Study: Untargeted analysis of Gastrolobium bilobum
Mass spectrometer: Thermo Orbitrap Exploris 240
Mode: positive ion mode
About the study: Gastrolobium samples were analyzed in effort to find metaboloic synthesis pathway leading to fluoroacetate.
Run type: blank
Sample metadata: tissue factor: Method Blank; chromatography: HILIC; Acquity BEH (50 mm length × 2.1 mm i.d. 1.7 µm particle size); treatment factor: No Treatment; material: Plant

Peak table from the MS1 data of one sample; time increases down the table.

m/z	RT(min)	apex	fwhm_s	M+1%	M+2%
500.1430	0.36	2.8e5	1	33	-
239.1489	0.36	2.4e5	4	-	-
246.1852	0.36	9.4e4	1	-	-
273.1375	0.36	6.0e4	2	-	-
89.0790	0.36	5.1e4	9	-	-
124.0829	0.36	4.1e4	4	-	-
183.9884	0.36	3.9e4	2	-	-
80.0369	0.36	2.2e6	1	-	-
84.0807	0.36	3.0e5	6	-	-
97.0396	0.36	3.0e5	6	-	-
230.2478	0.36	2.5e5	1	-	-
182.1902	0.36	9.3e4	1	-	-
64.0158	0.36	5.7e5	1	-	-
256.1755	0.36	4.0e5	4	12	-
272.2331	0.37	4.9e4	1	-	-
579.4223	0.37	4.4e4	3	-	-
178.1227	0.37	3.9e4	3	-	-
176.1433	0.37	1.7e5	1	-	-
152.1433	0.37	6.6e4	1	-	-
153.1386	0.37	7.3e4	2	-	-
287.2118	0.37	6.5e4	1	-	-
240.1804	0.37	4.4e4	2	-	-
82.0525	0.37	1.6e6	2	-	-
79.0291	0.37	8.1e5	2	-	-
66.0338	0.37	6.8e5	3	-	-
231.1433	0.37	6.5e5	66	-	-
332.2332	0.37	4.3e5	1	19	-
223.9884	0.37	2.0e5	62	-	-
353.2222	0.37	1.3e5	1	35	-
367.6992	0.37	1.0e5	1	59	-
224.1645	0.37	5.8e4	1	-	-
452.3944	0.37	4.8e4	4	-	-
173.1071	0.37	4.1e4	1	-	-
246.2427	0.38	3.4e5	1	19	-
379.2486	0.38	3.8e4	1	-	-
261.1960	0.38	8.7e4	1	-	-
227.0329	0.38	7.3e4	3	-	-
609.4328	0.38	6.4e4	1	49	-
565.4065	0.38	5.8e4	4	-	-
536.1646	0.38	4.6e4	2	-	-
87.0916	0.38	4.4e4	3	-	-
64.0158	0.38	6.1e5	3	-	-
238.1802	0.38	5.1e4	1	-	-
538.1618	0.38	4.9e4	1	-	-
202.2166	0.38	4.7e4	1	-	-
240.1954	0.38	4.4e4	1	-	-
244.2271	0.38	4.0e4	1	-	-
189.1420	0.38	1.8e6	1	9	4
60.0444	0.38	1.2e6	1	-	-
100.1120	0.38	8.1e5	3	-	-
105.0423	0.38	4.5e4	3	-	-
232.1467	0.39	4.2e4	5	-	-
55.0416	0.39	1.5e6	1	-	-
82.0525	0.39	1.4e6	1	-	-
196.1696	0.39	1.3e5	1	-	-
466.2220	0.39	5.3e4	1	-	-
60.0637	0.39	1.1e6	1	-	-
234.2063	0.39	1.4e5	1	-	-
306.2175	0.39	8.4e4	1	-	-
565.9081	0.39	5.5e4	5	-	-
587.4195	0.39	5.5e4	4	-	-
157.1699	0.39	4.6e4	2	-	-
60.0556	0.39	6.3e5	3	-	-
344.2278	0.39	1.4e5	5	-	-
150.1276	0.39	9.4e4	1	-	-
463.1226	0.39	7.2e4	1	-	-
465.1207	0.39	5.3e4	1	-	-
60.0444	0.40	1.3e6	2	-	-
284.1329	0.40	1.3e5	1	-	-
493.3490	0.40	4.7e4	3	-	-
468.3892	0.40	4.1e4	2	-	-
55.0416	0.40	1.4e6	1	-	-
82.0480	0.40	5.8e5	1	-	-
232.1806	0.40	8.8e4	1	-	-
262.1510	0.40	6.9e4	2	-	-
278.0671	0.40	5.6e4	8	-	-
438.3787	0.40	6.9e4	14	-	-
262.1800	0.40	4.7e4	1	-	-
204.0840	0.40	4.0e4	1	-	-
272.1700	0.40	3.8e4	2	-	-
55.0416	0.40	1.3e6	0	-	-
100.1120	0.40	8.7e5	2	-	-
94.0525	0.40	4.4e5	1	-	-
274.2164	0.40	1.0e5	1	-	-
364.1905	0.40	6.2e4	2	-	-
209.9460	0.40	4.9e4	3	-	-
105.0422	0.40	4.5e4	2	-	-
116.1433	0.40	3.2e5	14	-	-
341.2221	0.40	9.0e4	1	-	-
125.1072	0.40	5.0e4	1	-	-
432.2800	0.40	5.0e4	5	-	-
283.1752	0.40	4.3e4	1	-	-
377.2196	0.40	3.9e4	1	-	-
60.0570	0.41	5.8e5	5	-	-
206.0668	0.41	5.0e4	3	-	-
209.2011	0.41	3.9e4	3	-	-
60.0637	0.41	1.2e6	4	-	-
338.6799	0.41	2.0e5	2	-	-
194.1175	0.41	5.8e4	5	-	-
96.0555	0.41	5.3e4	4	-	-
55.0416	0.41	1.6e6	1	-	-
82.0525	0.41	1.6e6	1	-	-
88.1120	0.41	1.1e6	3	-	-
79.0291	0.41	8.5e5	3	-	-
95.0561	0.41	6.5e4	3	-	-
95.0618	0.41	6.2e4	4	-	-
83.0616	0.41	5.0e4	7	-	-
172.1696	0.41	4.7e4	2	-	-
66.0337	0.41	5.6e5	1	-	-
218.2114	0.41	4.5e5	1	18	-
138.0913	0.41	2.6e5	1	-	-
189.0698	0.41	5.0e4	22	-	-
378.2038	0.41	4.7e4	2	-	-
289.1771	0.41	4.2e4	3	-	-
169.1698	0.41	4.0e4	3	-	-
339.1813	0.42	1.1e5	1	-	-
200.2373	0.42	5.0e4	3	-	-
124.0826	0.42	3.9e4	1	-	-
223.2168	0.42	4.3e4	3	-	-
159.0997	0.42	4.7e4	7	-	-
64.0157	0.42	5.9e5	1	-	-
139.1229	0.42	5.6e4	2	-	-
113.1072	0.42	4.7e4	5	-	-
60.0571	0.43	5.2e5	2	-	-
184.1443	0.43	3.8e4	2	-	-
82.0525	0.43	1.6e6	1	-	-
100.1120	0.43	8.4e5	5	-	-
108.0681	0.43	7.2e5	4	-	-
82.0481	0.43	6.8e5	2	-	-
94.0525	0.43	5.1e5	2	-	-
199.9753	0.43	8.5e4	3	-	-
198.1601	0.43	5.3e4	12	-	-
182.1539	0.43	6.4e5	1	11	-
64.0158	0.43	5.2e5	1	-	-
218.1539	0.43	2.0e5	1	-	-
364.3421	0.43	6.1e4	5	-	-
262.1799	0.44	7.6e4	2	-	-
60.0445	0.44	1.3e6	1	-	-
190.1437	0.44	6.7e4	1	-	-
208.9182	0.44	5.6e4	4	-	-
80.0325	0.44	5.0e4	6	-	-
314.1807	0.44	4.8e4	1	-	-
424.3629	0.44	3.9e4	2	-	-
55.0416	0.44	1.6e6	2	-	-
82.0525	0.44	1.5e6	1	-	-
60.0556	0.44	6.5e5	2	-	-
314.1611	0.44	5.5e4	4	-	-
163.1229	0.45	4.9e4	2	-	-
166.1068	0.45	3.9e4	3	-	-
60.0444	0.45	1.2e6	1	-	-
64.0158	0.45	5.4e5	2	-	-
201.9757	0.45	8.4e4	3	-	-
310.1428	0.45	5.9e4	2	-	-
229.1991	0.45	4.3e4	4	-	-
227.0276	0.45	7.1e4	8	-	-
198.1277	0.45	5.3e4	4	-	-
195.9935	0.45	4.2e4	1	-	-
88.1120	0.46	1.1e6	4	-	-
108.0681	0.46	6.6e5	1	-	-
82.0480	0.46	6.3e5	1	-	-
133.0793	0.46	1.0e5	32	-	-
204.0841	0.46	3.8e4	3	-	-
307.2015	0.46	1.2e5	2	-	-
158.1539	0.46	4.3e4	8	-	-
130.1590	0.46	7.5e4	3	-	-
318.3001	0.46	5.2e4	5	-	-
308.1911	0.46	5.0e4	2	-	-
232.1467	0.46	5.0e4	9	-	-
189.1422	0.46	4.8e4	2	-	-
302.3051	0.46	4.2e4	1	-	-
80.0369	0.47	2.1e6	1	-	-
275.2774	0.47	7.8e4	3	-	-
55.0417	0.47	1.6e6	1	-	-
84.0807	0.47	3.3e5	21	-	-
96.0558	0.47	4.6e4	4	-	-
144.1131	0.47	4.5e4	16	-	-
88.0756	0.47	7.3e5	1	-	-
169.1698	0.47	4.0e4	3	-	-
60.0562	0.48	6.4e5	4	-	-
209.9459	0.48	4.6e4	4	-	-
82.0525	0.48	1.6e6	2	-	-
124.0868	0.48	1.3e6	2	-	-
115.1229	0.48	2.3e5	15	-	-
53.0260	0.48	2.0e5	12	-	-
102.1276	0.48	1.1e6	10	-	-
109.0715	0.48	6.4e4	6	-	-
255.0427	0.48	4.3e4	2	-	-
83.0604	0.49	2.0e6	1	-	-
434.7797	0.49	4.0e4	3	-	-
311.2110	0.49	7.6e4	2	-	-
452.3945	0.49	4.6e4	6	-	-
493.3489	0.49	4.5e4	6	-	-
190.1437	0.49	4.0e4	2	-	-
195.1856	0.49	3.8e4	2	-	-
454.1407	0.49	3.8e4	2	-	-
82.0480	0.49	6.2e5	1	-	-
55.0417	0.49	1.6e6	2	-	-
79.0291	0.49	8.2e5	4	-	-
212.1645	0.49	2.8e5	1	-	-
84.0637	0.49	1.6e5	12	-	-
